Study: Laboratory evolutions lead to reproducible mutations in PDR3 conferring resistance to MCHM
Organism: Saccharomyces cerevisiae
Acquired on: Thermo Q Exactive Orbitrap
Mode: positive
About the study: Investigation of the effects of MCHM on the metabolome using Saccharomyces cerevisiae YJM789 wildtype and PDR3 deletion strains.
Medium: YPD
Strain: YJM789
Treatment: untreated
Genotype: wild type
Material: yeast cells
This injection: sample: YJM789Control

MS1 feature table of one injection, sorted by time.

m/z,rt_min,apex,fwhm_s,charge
178.024,1.55,1.5e6,3,-
195.996,1.55,1.5e6,2,-
281.150,1.55,1.1e6,3,-
112.896,1.55,7.1e5,10,-
208.014,1.55,6.1e5,6,-
297.004,1.55,4.9e5,3,-
96.081,1.55,4.6e5,3,-
114.893,1.55,3.0e5,12,-
541.278,1.55,2.2e5,13,-
232.811,1.55,1.9e5,9,-
291.975,1.55,1.3e5,6,-
148.097,1.56,9.5e5,3,-
179.028,1.56,7.8e5,5,-
291.051,1.56,7.5e5,2,-
139.915,1.56,5.5e5,11,-
337.161,1.56,5.2e5,5,-
237.087,1.56,5.0e5,3,-
148.043,1.56,4.6e5,4,-
165.114,1.56,3.9e5,5,-
280.819,1.56,3.5e5,9,-
90.092,1.56,2.5e5,4,-
183.113,1.56,2.4e5,8,-
109.917,1.56,2.1e5,6,-
212.852,1.56,2.0e5,8,-
256.983,1.56,1.9e5,8,-
300.192,1.56,1.8e5,3,-
375.116,1.56,1.6e5,3,-
305.100,1.56,1.5e5,10,-
274.873,1.57,2.2e6,8,-
188.034,1.57,8.5e5,3,-
177.135,1.57,7.9e5,4,-
277.105,1.57,6.9e5,13,-
121.017,1.57,5.2e5,8,-
365.157,1.57,3.9e5,11,-
194.855,1.57,3.7e5,10,-
358.244,1.57,2.7e5,13,-
429.298,1.57,2.5e5,13,-
347.183,1.57,2.4e5,12,-
116.082,1.59,2.3e6,3,-
542.732,1.59,2.2e6,5,1
432.958,1.59,1.7e6,3,-
299.020,1.59,1.1e6,3,-
350.995,1.59,9.6e5,3,-
626.693,1.59,9.0e5,5,-
516.920,1.59,8.9e5,3,-
358.835,1.59,8.3e5,6,-
628.691,1.59,6.2e5,5,-
401.267,1.59,6.0e5,12,1
249.061,1.59,6.0e5,3,-
171.113,1.59,5.5e5,4,-
294.844,1.59,5.3e5,6,-
190.121,1.59,5.2e5,3,-
80.988,1.59,4.7e5,10,-
276.872,1.59,4.5e5,8,-
710.654,1.59,4.3e5,4,-
526.758,1.59,3.9e5,5,-
210.882,1.59,3.2e5,6,-
462.766,1.59,2.5e5,5,-
610.719,1.59,2.2e5,6,-
192.910,1.59,2.1e5,7,-
173.202,1.59,2.1e5,13,-
444.794,1.59,2.0e5,6,-
378.805,1.59,2.0e5,5,-
306.147,1.59,1.9e5,6,-
528.756,1.59,1.8e5,5,-
473.324,1.59,1.5e5,7,-
694.679,1.59,1.4e5,3,-
275.089,1.59,8.2e4,6,-
286.176,1.60,1.7e6,4,1
190.912,1.60,1.0e6,10,-
267.134,1.60,9.7e5,3,-
371.229,1.60,7.1e5,2,-
442.796,1.60,6.7e5,6,-
309.062,1.60,4.0e5,5,-
324.132,1.60,4.0e5,3,-
409.184,1.60,3.5e5,7,-
712.653,1.60,3.1e5,4,-
546.728,1.60,2.7e5,4,-
362.088,1.60,2.6e5,3,-
360.833,1.60,2.6e5,6,-
380.765,1.60,2.6e5,6,-
454.171,1.60,2.2e5,14,-
393.023,1.60,2.0e5,4,-
126.921,1.60,1.9e5,7,-
374.229,1.60,1.5e5,3,-
464.726,1.60,1.5e5,4,-
612.717,1.60,1.4e5,3,-
307.838,1.60,1.3e5,6,-
382.763,1.60,1.2e5,3,-
425.916,1.62,2.1e6,3,-
212.843,1.62,1.3e6,10,-
509.878,1.62,9.9e5,3,-
233.079,1.62,9.4e5,10,1
79.993,1.62,9.0e5,6,-
79.993,1.62,8.6e5,8,-
170.033,1.62,7.2e5,3,-
343.953,1.62,5.6e5,3,-
385.272,1.62,4.6e5,12,-
332.218,1.62,4.1e5,3,-
296.804,1.62,3.8e5,8,-
